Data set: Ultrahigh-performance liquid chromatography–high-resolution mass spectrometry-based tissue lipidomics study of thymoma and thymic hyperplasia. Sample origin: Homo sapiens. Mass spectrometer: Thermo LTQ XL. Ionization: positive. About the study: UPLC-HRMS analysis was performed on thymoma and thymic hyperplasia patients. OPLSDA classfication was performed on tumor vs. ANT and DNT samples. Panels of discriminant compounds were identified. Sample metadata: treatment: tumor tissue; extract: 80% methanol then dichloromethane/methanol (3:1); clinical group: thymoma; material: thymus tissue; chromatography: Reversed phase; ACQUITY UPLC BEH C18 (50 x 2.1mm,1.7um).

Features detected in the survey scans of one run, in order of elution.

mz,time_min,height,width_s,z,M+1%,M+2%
597.336,0.78,3.3e4,5,-,-,-
590.319,0.78,3.3e4,4,-,-,-
422.324,0.78,3.2e4,4,-,-,-
317.114,0.78,3.2e4,4,-,-,-
546.278,0.78,2.6e4,13,-,-,-
336.229,0.78,2.4e4,5,-,-,-
619.160,0.78,2.3e4,6,-,-,-
621.300,0.78,2.1e4,5,-,-,-
440.335,0.78,1.3e4,5,-,-,-
553.311,0.79,8.8e4,5,1,19,-
606.292,0.79,5.1e4,4,-,-,-
576.407,0.79,4.4e4,5,1,33,-
476.275,0.79,4.1e4,5,-,-,-
1073.556,0.79,3.3e4,4,-,-,-
334.294,0.79,2.3e4,4,-,-,-
1089.528,0.79,2.3e4,4,-,-,-
286.274,0.79,1.9e4,4,-,-,-
678.209,0.79,1.9e4,8,-,-,-
493.312,0.79,1.7e4,4,-,-,-
572.433,0.79,1.7e4,6,-,-,-
428.335,0.79,1.6e4,4,-,-,-
620.433,0.79,1.4e4,6,-,-,-
421.234,0.81,1.2e5,4,1,19,-
448.340,0.81,8.3e4,5,1,39,-
566.319,0.81,7.7e4,4,1,37,26
1093.619,0.81,4.4e4,4,-,-,-
389.110,0.81,3.3e4,5,-,-,-
131.574,0.81,3.1e4,5,-,-,-
377.207,0.81,2.4e4,5,-,-,-
449.285,0.81,2.3e4,5,-,-,-
405.259,0.81,2.1e4,5,-,-,-
484.383,0.81,2.0e4,5,-,-,-
406.137,0.81,1.9e4,5,-,-,-
958.539,0.81,1.3e4,6,-,-,-
1087.668,0.82,6.7e4,4,1,66,-
527.308,0.82,6.2e4,5,-,-,-
196.802,0.82,4.5e4,10,-,-,-
273.493,0.82,4.4e4,5,-,-,-
442.351,0.82,4.0e4,5,-,-,-
1049.556,0.82,2.9e4,4,1,53,-
527.324,0.82,2.1e4,4,-,-,-
1065.533,0.82,2.1e4,4,-,-,-
136.086,0.82,2.0e4,7,-,-,-
1025.559,0.82,1.8e4,6,-,-,-
799.325,0.82,1.6e4,4,-,-,-
699.406,0.82,1.5e4,4,-,-,-
396.330,0.82,1.4e4,4,-,-,-
461.286,0.82,1.2e4,6,-,-,-
114.289,0.84,6.0e4,4,-,-,-
526.255,0.84,5.5e4,5,-,-,-
1063.667,0.84,5.1e4,4,1,36,-
1095.634,0.84,3.4e4,5,-,-,-
526.333,0.84,3.2e4,6,-,-,-
198.682,0.84,3.1e4,8,-,-,-
284.294,0.84,2.9e4,10,-,-,-
503.324,0.84,2.8e4,4,-,-,-
1026.563,0.84,2.6e4,4,-,-,-
794.722,0.84,2.5e4,16,-,-,-
634.449,0.84,1.9e4,5,-,-,-
508.278,0.84,1.7e4,9,-,-,-
678.475,0.84,1.6e4,5,-,-,-
1071.635,0.85,1.1e5,7,1,56,-
452.275,0.85,9.0e4,6,1,31,-
544.318,0.85,7.9e4,7,1,32,-
111.622,0.85,7.6e4,4,-,-,-
125.574,0.85,4.3e4,6,-,-,-
544.374,0.85,4.3e4,5,-,-,-
544.380,0.85,4.1e4,4,-,-,-
418.388,0.85,3.3e4,4,-,-,-
386.325,0.85,2.4e4,4,-,-,-
953.562,0.85,2.0e4,4,-,-,-
544.390,0.85,2.0e4,4,-,-,-
385.257,0.85,1.7e4,4,-,-,-
468.367,0.85,1.6e4,5,-,-,-
125.825,0.85,1.3e4,5,-,-,-
558.293,0.87,6.9e4,6,1,24,-
450.356,0.87,4.8e4,6,-,-,-
342.372,0.87,3.4e4,6,-,-,-
114.401,0.87,3.1e4,4,-,-,-
361.273,0.87,3.1e4,6,-,-,-
284.331,0.87,2.9e4,4,-,-,-
801.572,0.87,2.9e4,4,-,-,-
298.346,0.87,2.5e4,4,-,-,-
198.680,0.87,2.3e4,7,-,-,-
1041.530,0.87,2.2e4,5,-,-,-
794.705,0.87,1.9e4,11,-,-,-
308.279,0.87,1.3e4,4,-,-,-
288.199,0.87,1.2e4,7,-,-,-
551.291,0.87,1.2e4,4,-,-,-
572.254,0.88,2.9e4,6,-,-,-
574.313,0.88,1.6e4,5,-,-,-
1065.690,0.88,1.3e4,5,-,-,-
132.078,0.88,1.3e4,4,-,-,-
444.403,0.88,1.2e4,7,-,-,-
566.262,0.90,4.9e4,6,1,28,-
508.337,0.90,4.3e4,5,1,29,-
342.336,0.90,3.7e4,5,-,-,-
644.491,0.90,3.2e4,4,1,30,-
548.297,0.90,3.1e4,5,-,-,-
665.421,0.90,2.8e4,4,-,-,-
